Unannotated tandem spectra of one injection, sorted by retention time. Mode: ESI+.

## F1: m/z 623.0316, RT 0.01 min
strong (>30%): 475.9949 477.9926 540.0089 558.0163 623.0336
medium (5-30%): 225.9935 290.9321 291.9420 311.9496 331.9554 332.9384 336.9461 351.9615 353.9572 393.9717 413.9669 415.9659 416.0261 455.9815 478.9872 495.9991 541.0049

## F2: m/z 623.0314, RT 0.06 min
strong (>30%): 540.0063 623.0311
medium (5-30%): 125.9911 254.9204 289.9438 290.9196 311.0050 329.9568 331.9600 351.9611 393.9720 395.9666 398.9489 413.9742 415.9713 455.9877 475.9964 477.9892 539.1719 541.0110 558.0153 609.5117

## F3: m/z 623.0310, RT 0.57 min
strong (>30%): 331.9563 415.9771 477.9870 540.0058 541.0084 558.0169 623.0316
medium (5-30%): 269.9362 329.9618 351.9612 369.3457 393.9722 413.9749 433.9827 456.0002 456.0398 475.9975 476.9917 516.1324 519.2034 538.0142 572.0996

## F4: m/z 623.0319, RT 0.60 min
strong (>30%): 540.0041 623.0333
medium (5-30%): 86.9814 99.9904 245.9379 248.9724 286.9303 329.9569 331.9560 349.9627 393.9677 396.9612 455.9852 457.9877 473.8357 475.9987 477.9925 478.8988 541.0081 558.0126 558.5869 559.0210

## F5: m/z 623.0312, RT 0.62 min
strong (>30%): 477.9900 540.0077 623.0295
medium (5-30%): 99.9952 243.9497 248.9726 331.9891 353.0049 353.9594 393.9665 395.9633 413.9717 415.9697 446.8030 455.9891 457.9840 475.9840 479.0037 495.9945 558.0255 582.7991 620.0292

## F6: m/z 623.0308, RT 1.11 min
strong (>30%): 540.0058 623.0328
medium (5-30%): 204.9860 206.9754 263.9411 290.9583 295.9435 316.9482 329.9523 349.9652 351.9580 353.9611 393.9649 415.9742 455.9845 475.9934 477.9894 527.8182 541.0096 542.0087 558.0148 559.0220

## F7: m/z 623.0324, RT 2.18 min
strong (>30%): 455.9875 477.9928 540.0047 623.0319
medium (5-30%): 196.2254 227.9880 243.9331 269.9407 289.9398 309.9793 331.9619 333.9418 347.0608 351.9588 393.9738 395.9638 415.9767 450.1371 475.9974 478.9711 541.0078 558.0161

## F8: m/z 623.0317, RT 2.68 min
strong (>30%): 415.9778 475.9927 477.9904 540.0068 558.0163 623.0314
medium (5-30%): 205.0382 220.0890 229.9948 290.9279 298.2118 331.9554 391.9726 406.0618 433.9767 455.9875 457.9741 468.5677 482.1501 540.1102 540.9894 543.0385

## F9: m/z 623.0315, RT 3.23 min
strong (>30%): 540.0050 541.0082 623.0312
medium (5-30%): 93.0593 117.0736 125.9868 197.1233 275.9363 309.9483 329.9609 352.9372 352.9820 354.9391 392.0293 393.9763 455.9862 458.0038 475.9880 477.9927 540.0703 558.0120 590.1849

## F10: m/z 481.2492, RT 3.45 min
strong (>30%): 252.1204
medium (5-30%): 110.0769 120.0833 139.0343 147.0701 155.1134 182.0959 197.0589 200.1320 209.1084 232.0550 239.0874 253.1292 254.1923 260.1053 267.1351 276.2036 277.0367 288.0830 326.9667 397.1341 479.2540

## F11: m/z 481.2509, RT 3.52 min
strong (>30%): 252.1183
medium (5-30%): 106.0497 120.0801 139.0345 155.0789 159.0875 177.0615 186.1610 208.1840 212.1841 238.0897 243.0908 244.1240 253.1264 286.1095 288.1035 301.1815 310.1267 339.1193 352.0973 377.3041 393.2224

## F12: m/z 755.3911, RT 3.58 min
strong (>30%): 212.1026 229.1549 440.2494
medium (5-30%): 184.1053 203.1014 213.1580 230.1554 262.1355 299.0669 301.1193 319.1069 326.1861 346.0435 369.1396 430.1707 441.2531 510.2201 515.2163 624.3149 679.4553 738.3578 740.3578

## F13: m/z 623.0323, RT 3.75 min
strong (>30%): 477.9897 540.0061 541.0153 623.0338
medium (5-30%): 79.9102 227.1877 263.1280 265.1472 310.1024 320.1266 329.9574 331.9594 340.0609 349.9671 386.0772 413.9812 415.9689 475.9950 476.1758 477.0013 502.6782 620.3918

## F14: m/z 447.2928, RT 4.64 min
strong (>30%): 447.2937
medium (5-30%): 118.0910 123.0808 177.0484 210.0722 226.0625 233.1164 247.0836 255.1093 270.1488 276.9179 278.9404 288.9275 306.1454 308.1661 328.1796 353.2547 374.2715 391.2108 406.0297 430.2783 445.1289

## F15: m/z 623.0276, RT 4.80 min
strong (>30%): 247.0521 289.9417 323.2035 395.9793 477.9909 540.0047 558.0120 623.0318
medium (5-30%): 137.0544 148.0313 224.0880 225.0608 263.9602 271.9354 287.9515 312.1813 325.0394 393.9892 394.9781 457.9693 482.9006 494.0067

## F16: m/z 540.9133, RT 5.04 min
strong (>30%): 153.0015 352.9490 354.9468 355.9476 379.0297 380.0359 381.0302 538.9099 540.9124
medium (5-30%): 154.0014 181.0648 188.9760 200.9532 202.9542 209.0604 210.0643 248.2911 274.0292 353.9497 382.0378 444.9242 459.9542

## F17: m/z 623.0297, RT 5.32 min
strong (>30%): 455.9900 540.0070 558.0258 623.0292
medium (5-30%): 144.0009 176.0683 269.0031 289.9453 291.9307 329.9560 331.9552 339.1412 349.9652 351.9822 352.9445 354.9461 369.0938 393.9680 415.9673 416.9448 475.9942 477.9877

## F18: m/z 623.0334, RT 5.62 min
strong (>30%): 477.9911 540.0066 621.4191 623.0287
medium (5-30%): 128.0029 139.9884 230.9302 269.9397 301.1436 330.0332 351.9642 356.0961 367.9836 393.9740 414.9788 417.9523 455.9912 457.9758 475.9988 496.0152 542.0799 558.0194

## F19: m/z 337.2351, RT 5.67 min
strong (>30%): 162.0544
medium (5-30%): 86.1122 97.0143 116.0541 120.0562 124.0264 128.0500 133.0520 145.0619 147.9516 151.1140 156.0408 163.0583 164.0651 169.0961 172.0819 174.0559 194.8496 234.2223 262.1162 263.1213 307.0711

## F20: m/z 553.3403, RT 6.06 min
strong (>30%): 268.1695 269.1743 270.1863 286.1798 287.1844
medium (5-30%): 143.9938 159.0701 160.9408 177.1198 198.0958 240.1339 267.7722 276.9643 288.1846 289.2249 290.1452 345.1310 353.1352 356.3475 368.8917 453.2262 491.7566

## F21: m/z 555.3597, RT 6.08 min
strong (>30%): 270.1855 286.1813
medium (5-30%): 268.1678 271.1875 272.1895 287.1821 288.1903 437.1917
weak (<5%): 83.1172 157.0009 177.0907 183.0658 189.0717 207.1471 248.8051 261.1904 269.1781 270.0181 289.1810 367.1985 438.1966 516.9915

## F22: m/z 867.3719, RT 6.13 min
strong (>30%): 453.1672 454.1668
medium (5-30%): 98.9822 119.0824 153.0483 362.8157 365.2050 437.1968 454.2380 454.8441 455.1676 456.1665 569.3173
weak (<5%): 166.9421 243.7359 260.1665 290.8532 363.0846 367.1755 449.0293 782.8280 849.0967

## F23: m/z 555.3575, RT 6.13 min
strong (>30%): 270.1866 271.1871 286.1803
medium (5-30%): 81.0372 90.9752 137.0708 144.1011 211.1141 222.9677 260.1665 268.1685 270.2249 272.1857 285.6861 303.0335 319.0964 353.9274 424.2013 437.1926 438.1962 439.1933 555.3597

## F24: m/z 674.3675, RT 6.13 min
strong (>30%): 260.1642
medium (5-30%): 91.0548 99.0791 101.0557 137.0196 216.0060 224.8804 240.7657 258.1484 258.1795 258.2858 259.0807 259.1863 261.1664 275.1378 339.3866 377.1535 437.1883 451.7038 472.1976 494.8381 557.0709

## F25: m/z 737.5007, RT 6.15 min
strong (>30%): 437.1895 737.4943
medium (5-30%): 115.0349 115.0775 166.1545 184.0741 221.0396 262.9441 320.1412 323.2502 323.2995 342.8377 393.2776 415.0799 437.2666 438.1916 451.1843 471.2520 535.1229 590.5422 678.9634 708.9357

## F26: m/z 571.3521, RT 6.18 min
strong (>30%): 286.1814
medium (5-30%): 146.9812 159.0875 183.1760 193.8908 198.0817 219.9887 232.1279 265.1150 284.2067 287.1858 288.1913 307.0120 315.1353 330.0078 339.2072 352.7205 385.1948 388.8591 399.8686 437.2061 438.2088

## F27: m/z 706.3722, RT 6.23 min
strong (>30%): 184.0748 437.1958
medium (5-30%): 51.0299 137.0198 168.0074 257.0947 270.1883 286.1738 292.1772 294.1786 320.1772 339.9806 374.9414 377.2158 433.8694 434.1096 436.9721 438.2044 439.2064 484.1299 519.2363 704.4660

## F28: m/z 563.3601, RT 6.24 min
strong (>30%): 292.1667 294.1836
medium (5-30%): 151.0581 152.0713 254.0661 261.9945 272.2005 273.2099 274.2058 275.2041 288.1935 289.2002 291.1961 292.2385 293.1694 295.1850 306.0693 310.1727 333.1933 336.8723 395.1727 561.3306

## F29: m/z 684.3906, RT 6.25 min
strong (>30%): 270.1860 272.2003
medium (5-30%): 142.9463 164.1902 192.9925 217.9476 219.0201 240.8340 269.0948 271.1870 273.2067 292.1773 293.1703 295.1785 329.1494 376.8878 413.2573 419.2746 501.3382 509.7946 556.9357 627.2789

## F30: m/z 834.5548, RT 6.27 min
strong (>30%): 272.1995 288.1951 292.1679 294.1826
medium (5-30%): 111.1413 184.0705 249.8788 273.2053 288.0128 289.1990 290.2010 293.1747 295.1864 296.1867 298.1571 310.1812 314.9027 563.3719 565.3751 626.0345 666.8413 705.2785

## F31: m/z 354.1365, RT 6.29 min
strong (>30%): 146.0594 174.0553 191.0594 192.0635
medium (5-30%): 77.0364 97.1005 108.9163 117.0563 119.0672 134.0505 149.0125 154.0680 184.0784 186.0904 188.0679 189.0716 193.0651 199.0957 204.0659 258.1503 259.1477 274.1343

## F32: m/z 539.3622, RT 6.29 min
strong (>30%): 270.1852 272.2003
medium (5-30%): 271.1883 273.2048
weak (<5%): 264.2672 272.1328 288.1952

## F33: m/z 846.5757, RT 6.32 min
strong (>30%): 288.1959
medium (5-30%): 164.9318 178.1183 184.0665 213.0128 247.2457 260.1373 261.1225 270.1852 271.1917 272.2027 285.2692 286.1816 289.1960 290.1994 308.3157 352.9329 397.3757 447.2277 534.1478 634.7724 825.0446

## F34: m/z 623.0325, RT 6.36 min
strong (>30%): 333.9472 413.9767 477.9854 540.0070 558.0237 623.0359
medium (5-30%): 181.0808 248.9192 272.9427 289.9382 308.9515 346.9574 393.9708 415.0263 444.1142 455.9792 475.9893 488.5172 541.0004 565.1224 582.0226 621.4041

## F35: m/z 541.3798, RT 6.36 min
strong (>30%): 270.1846 272.1998 273.2014
medium (5-30%): 145.1194 162.0876 183.0743 188.9896 200.0983 260.1523 264.2620 268.1397 271.1869 272.0830 272.2765 344.2007 367.1296 386.4676 415.9792
weak (<5%): 157.0705 175.0148 269.0780 481.0940

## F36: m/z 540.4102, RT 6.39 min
strong (>30%): 270.1865 271.1859 272.2027
medium (5-30%): 145.0165 146.0620 155.9738 161.1349 164.0804 191.1217 216.1374 248.8207 260.0222 268.9966 270.2271 271.0905 273.2011 333.0154 335.2028 337.1089 370.0416 409.0312 473.0704

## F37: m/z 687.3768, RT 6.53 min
strong (>30%): 409.1855
medium (5-30%): 137.0638 239.2443 262.0680 323.1626 323.2608 336.1563 340.2403 353.1590 365.1404 367.1487 368.2923 371.1684 411.2044 413.1813 435.2859 511.2309 545.2267 589.5569 596.3384 602.3046 629.0065

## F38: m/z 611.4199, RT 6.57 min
strong (>30%): 298.2178 314.2125
medium (5-30%): 159.0776 162.0549 196.9226 198.1183 235.1118 274.8248 296.2010 297.2091 299.2190 299.2667 300.2213 302.1588 312.1974 313.1977 315.2143 316.2127 318.1883 337.1603 357.3202 443.1057

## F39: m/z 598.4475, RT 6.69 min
strong (>30%): 298.2153
medium (5-30%): 139.1124 168.7964 175.1042 205.0523 229.0760 232.0612 260.1567 261.1613 270.2303 282.2758 284.1947 285.2090 286.2113 296.1999 299.2173 300.2196 311.1812 314.2105 319.0359 365.1517 414.0233

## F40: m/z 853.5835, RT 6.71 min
strong (>30%): 853.5835
medium (5-30%): 68.8925 83.0936 117.0949 118.0947 185.0666 282.9105 351.1352 373.0644 395.9861 437.1871 491.2314 499.2915 503.0028 515.0625 525.2180 537.0139 543.1812 554.2775 593.5887 690.2125 825.9584

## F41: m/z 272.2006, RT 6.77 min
strong (>30%): 146.0594 159.0674 172.0760 175.0631 184.0739 186.0540 188.0696 272.2015
medium (5-30%): 147.0694 160.0709 168.0795 168.1026 172.1029 173.0789 174.0527 185.0807 186.0879 187.0502 187.0898 198.0903 199.0962 270.1899

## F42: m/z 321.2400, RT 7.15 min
strong (>30%): 159.0690 172.0755 184.0741 185.0779 198.0912 199.0991 210.0896
medium (5-30%): 95.0818 98.9644 105.0307 118.0607 158.9146 160.0367 170.0618 181.0862 183.0724 191.0530 196.0789 200.1147 238.1174 265.0047 318.2519

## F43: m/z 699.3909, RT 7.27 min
strong (>30%): 184.0739 315.1024 407.2741 699.3926
medium (5-30%): 211.1332 333.1174 408.2790 503.2447 504.2487 553.3372 554.3431
weak (<5%): 109.0262 135.1111 137.1382 182.9580 200.0869 210.8424 326.2497 338.2043 357.1979 368.3034 585.2781

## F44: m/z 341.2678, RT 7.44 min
strong (>30%): 158.0610 159.0688 160.0752 172.0733 175.0614 200.1091 210.0904
medium (5-30%): 120.0421 125.0000 146.0594 159.0346 162.0544 176.0680 188.0666 190.0813 196.0750 199.0968 205.0065 212.0985 214.1195 215.0979 228.1680

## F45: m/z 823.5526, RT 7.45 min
strong (>30%): 527.3184
medium (5-30%): 169.0394 184.0718 185.0777 319.2208 331.2079 358.1848 364.7380 379.1715 487.3012 507.2344 510.6785 527.3992 528.3226 529.3218 549.2885 569.3506 700.8768
weak (<5%): 387.2733 535.0908 712.1575 784.4308

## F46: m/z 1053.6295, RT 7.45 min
strong (>30%): 549.3007
medium (5-30%): 136.0580 187.0245 221.0928 267.2422 379.1689 433.2563 481.1249 482.2330 523.5023 528.3121 545.3056 546.3011 546.3493 546.4391 548.3553 550.3019 551.3058 552.3518 553.2538 769.2556 789.2429

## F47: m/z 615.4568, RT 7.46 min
strong (>30%): 319.2241
medium (5-30%): 104.1058 142.9390 151.1044 247.2179 261.2610 263.0409 288.1880 288.7315 303.8854 305.0751 315.1847 316.1949 319.1711 319.2669 320.2340 324.1909 379.1632 379.2120 542.4363 573.3657 613.3809

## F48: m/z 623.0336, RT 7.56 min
strong (>30%): 477.9881 540.0084 623.0291
medium (5-30%): 140.0660 153.1295 165.0546 171.1393 186.0146 193.0838 289.9353 297.2103 319.2278 321.2377 333.9703 334.9409 351.9632 415.9703 456.0033 475.9915 478.9603 521.3078 619.4361

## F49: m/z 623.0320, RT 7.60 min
strong (>30%): 79.0524 190.9706 284.9943 319.2241 325.2356 342.2379 365.1366 393.9751 411.9995 413.9648 415.9709 457.2935 475.9982 540.0021 558.0197 623.0367
medium (5-30%): 163.1445 169.0445 371.9713 416.9570 434.9709 457.9782

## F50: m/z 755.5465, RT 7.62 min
strong (>30%): 184.0730
medium (5-30%): 86.0977 87.1019 124.9957 146.9825 203.0825 213.1667 231.0599 237.1152 298.1085 352.3134 353.2169 432.6975 436.2609 442.2602 496.3394 525.2394 553.2638 554.2637 697.4911 723.3821 724.3940

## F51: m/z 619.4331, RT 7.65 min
strong (>30%): 184.0893 242.0937 243.2922 265.2801 267.1250 274.9365 281.0580 308.9515 319.2295 331.9485 364.2557 373.9748 393.9731 395.9705 416.0359 475.9921 477.9882 524.3682 540.0096 541.0247 585.8894 619.4353

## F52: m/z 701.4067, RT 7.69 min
strong (>30%): 184.0726
medium (5-30%): 409.2915 503.2449 532.2884 555.3463 701.4083
weak (<5%): 87.0983 150.8991 166.8856 184.1782 185.0808 202.1366 240.1615 242.2856 265.1632 315.1056 326.7729 357.1869 408.3802 639.2985 698.4368 698.5366

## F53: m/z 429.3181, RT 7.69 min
strong (>30%): 429.3215
medium (5-30%): 105.0286 130.0667 143.8220 147.1186 148.1234 152.1225 159.0198 168.0870 173.9908 174.0642 182.0961 217.0297 219.2169 303.2549 311.2865 324.3285 324.7279 325.3192 353.0864 371.1590 413.3846

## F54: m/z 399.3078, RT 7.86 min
strong (>30%): 399.3090
medium (5-30%): 124.9979 171.1131 183.1221 184.0863 185.0180 210.0955 212.0970 217.8590 234.9803 255.2011 264.2639 270.1779 271.1738 283.2684 292.8463 311.2337 323.0034 324.0868 343.2166 375.6876 380.3525

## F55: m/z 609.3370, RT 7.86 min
strong (>30%): 609.3397
medium (5-30%): 102.0552 104.9960 184.0783 189.0605 251.1935 258.1406 264.2703 278.9723 281.1979 291.1378 291.2124 328.2584 343.2202 358.6623 381.2563 426.2668 482.4245 488.3016 502.2141 524.1887 607.3200

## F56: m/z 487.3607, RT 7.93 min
strong (>30%): 487.3597
medium (5-30%): 125.0758 153.0974 167.1091 177.0536 193.1386 210.0611 221.1223 265.1243 272.0962 285.1520 285.2326 298.9776 305.0056 319.1922 320.2016 340.2953 343.2131 379.2410 434.2953 437.1792 484.4310

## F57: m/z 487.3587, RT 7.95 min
strong (>30%): 487.3612
medium (5-30%): 99.9934 152.0540 175.0807 181.1371 184.0704 192.1400 213.2104 221.1195 225.0773 227.0529 264.2661 305.1377 364.2485 374.1716 394.2481 424.7339 439.0143 451.2985 484.4488 485.2980
weak (<5%): 397.1783

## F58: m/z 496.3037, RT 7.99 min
strong (>30%): 260.1643
medium (5-30%): 105.0694 142.9479 145.1003 161.0567 167.0859 172.0714 207.1327 223.1517 224.1208 236.2101 255.0647 256.2567 260.2017 261.1659 286.1834 377.2731 378.2622 388.2712 404.1930 414.2863 496.3013

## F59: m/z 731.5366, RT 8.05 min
strong (>30%): 184.0727 377.2666 378.2678
medium (5-30%): 103.1304 120.0997 124.9988 157.0779 185.0750 218.1027 253.2899 256.7150 319.2098 321.0129 323.9472 337.2693 376.2531 381.2525 435.1489 435.3106 447.3372 581.4039 592.5294

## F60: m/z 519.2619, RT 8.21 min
strong (>30%): 519.2628
medium (5-30%): 125.0980 138.9061 152.0587 153.1367 203.0447 247.0022 251.0487 252.0482 260.1631 274.8409 279.1783 308.1170 308.1763 343.0510 363.1682 403.4220 418.2893 420.2309 424.2584 436.3275 440.7567

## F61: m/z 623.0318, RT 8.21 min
strong (>30%): 477.9900 540.0046 558.0185 623.0331
medium (5-30%): 118.0067 161.0953 180.0764 185.9467 205.0779 220.7617 289.9482 322.2394 323.1429 393.9731 395.9626 413.9809 414.9803 455.9905 456.0190 496.0111 541.0120 567.3030

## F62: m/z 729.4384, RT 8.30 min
strong (>30%): 184.0725 437.3207 729.4376
medium (5-30%): 160.1296 182.1684 199.1855 208.1696 216.1285 229.0670 282.1489 313.2219 321.2054 357.1582 402.2718 453.9328 531.2769 559.3135 583.3824 584.3757 591.5445 627.5464 725.5745

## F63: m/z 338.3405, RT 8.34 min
strong (>30%): 224.1275 225.1302
medium (5-30%): 110.0957 150.0919 195.0882 196.0881 336.2542
weak (<5%): 90.9940 100.0768 108.0776 109.1012 119.0823 124.9668 126.1026 132.0875 136.1099 152.1066 164.1082 175.0617 178.1250 194.0802 322.3427

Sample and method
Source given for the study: Homo sapiens
Mass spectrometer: maXis
Preparation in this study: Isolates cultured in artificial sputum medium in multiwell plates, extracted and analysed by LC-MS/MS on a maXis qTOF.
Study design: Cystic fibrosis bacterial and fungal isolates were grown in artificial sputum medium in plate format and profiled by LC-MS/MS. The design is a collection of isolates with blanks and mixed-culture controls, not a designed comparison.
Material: culture
Medium: artificial sputum medium
Data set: CF Strains ASM Media
Keywords: Cystic Fibrosis, isolates, pathogen
